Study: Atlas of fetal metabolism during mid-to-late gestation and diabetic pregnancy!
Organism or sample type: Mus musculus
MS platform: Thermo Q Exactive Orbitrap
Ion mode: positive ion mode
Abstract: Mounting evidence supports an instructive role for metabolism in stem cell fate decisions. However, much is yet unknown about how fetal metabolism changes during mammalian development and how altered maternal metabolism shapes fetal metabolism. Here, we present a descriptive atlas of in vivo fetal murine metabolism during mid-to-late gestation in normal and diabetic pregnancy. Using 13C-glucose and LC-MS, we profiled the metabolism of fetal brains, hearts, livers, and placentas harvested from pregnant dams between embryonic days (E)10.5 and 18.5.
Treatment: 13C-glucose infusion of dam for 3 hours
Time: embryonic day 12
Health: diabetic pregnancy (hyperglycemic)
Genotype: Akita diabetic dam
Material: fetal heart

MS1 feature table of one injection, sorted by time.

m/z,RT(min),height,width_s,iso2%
282.9242,22.17,6.2e3,132,-
274.9052,22.17,4.7e3,24,-
216.1953,22.17,4.5e3,21,-
175.1073,22.17,4.4e3,73,-
421.3204,22.17,3.7e3,45,-
224.0752,22.17,3.7e3,21,-
147.0760,22.17,3.7e3,28,-
119.0395,22.23,1.2e5,197,-
215.9729,22.23,2.8e4,156,-
212.0521,22.23,2.1e4,96,-
178.9682,22.23,2.0e4,153,-
96.9575,22.23,1.6e4,156,-
120.0235,22.23,1.3e4,187,-
201.9724,22.23,5.8e3,139,-
213.1318,22.23,5.3e3,135,-
101.0711,22.23,5.1e3,42,-
341.9367,22.23,4.7e3,52,-
242.9986,22.23,4.6e3,17,-
375.9239,22.23,3.7e3,24,-
166.0457,22.29,5.5e4,222,-
121.0187,22.29,1.9e4,201,-
156.0023,22.29,1.4e4,153,-
217.9492,22.29,1.2e4,146,-
95.0398,22.29,1.1e4,132,-
219.9706,22.29,1.0e4,149,-
156.9902,22.29,5.4e3,38,-
199.9895,22.29,5.3e3,128,-
201.1480,22.29,4.2e3,24,-
212.0572,22.35,4.3e4,56,-
173.0165,22.35,2.2e4,163,-
250.9934,22.35,1.7e4,176,-
271.0895,22.35,1.0e4,156,-
162.0449,22.35,9.8e3,208,-
240.9971,22.35,5.9e3,121,-
116.0019,22.35,5.7e3,146,-
259.9620,22.35,5.7e3,139,-
325.9594,22.35,5.4e3,108,-
125.0960,22.35,3.7e3,21,-
200.9315,22.41,1.1e4,114,-
277.9565,22.41,5.8e3,136,-
137.0246,22.41,5.0e3,55,-
211.1688,22.41,4.4e3,31,-
199.0139,22.41,4.0e3,21,-
139.9818,22.41,3.8e3,28,-
135.0664,22.47,2.8e4,225,-
137.0806,22.47,7.1e3,174,-
195.9767,22.53,2.3e4,128,-
282.9721,22.53,1.3e4,145,-
216.0476,22.53,6.6e3,149,-
298.9206,22.53,6.1e3,128,-
188.0914,22.53,5.6e3,218,-
212.9851,22.53,4.6e3,90,-
103.0868,22.53,4.2e3,28,-
123.0402,22.58,6.5e4,190,-
182.0232,22.58,6.0e4,211,-
97.9916,22.58,3.9e4,173,-
141.0505,22.58,3.4e4,177,-
140.9968,22.58,1.6e4,208,-
261.9449,22.58,7.8e3,149,-
167.0463,22.58,6.8e3,167,-
148.0601,22.58,6.4e3,180,-
124.0037,22.58,5.8e3,125,-
166.1433,22.58,5.6e3,215,-
138.0546,22.58,4.0e3,66,-
189.1225,22.58,3.8e3,21,-
139.0175,22.64,1.5e5,183,-
164.0664,22.64,1.1e5,187,-
137.9835,22.64,5.9e4,159,-
212.1754,22.64,5.1e4,44,-
186.9436,22.64,4.7e4,163,-
162.9286,22.64,4.5e4,159,-
120.9722,22.64,4.2e4,163,-
180.0439,22.64,3.8e4,194,-
122.0062,22.64,3.7e4,163,-
203.9552,22.64,3.4e4,166,-
136.9495,22.64,2.5e4,163,-
275.0900,22.64,2.1e4,159,-
166.0640,22.64,1.6e4,187,-
163.0324,22.64,1.5e4,166,-
197.0084,22.64,1.4e4,146,-
239.9633,22.64,1.2e4,146,-
159.0072,22.64,7.6e3,177,-
220.9187,22.64,7.3e3,146,-
304.9538,22.64,4.9e3,76,-
284.9871,22.64,4.1e3,17,-
202.9212,22.69,6.9e4,159,-
290.0335,22.69,3.6e4,148,-
291.0675,22.69,3.4e4,138,-
274.0560,22.69,2.9e4,145,-
268.8924,22.69,2.3e4,163,-
356.0047,22.69,2.0e4,145,-
274.9352,22.69,6.4e3,159,-
212.0905,22.75,1.9e5,51,-
212.0605,22.75,8.9e4,109,-
212.1255,22.75,5.6e4,40,-
296.9169,22.75,8.6e3,20,-
406.2210,22.80,4.3e4,23,-
370.2323,22.80,2.9e4,23,-
217.1790,22.80,2.5e4,272,-
196.0800,22.80,2.4e4,217,-
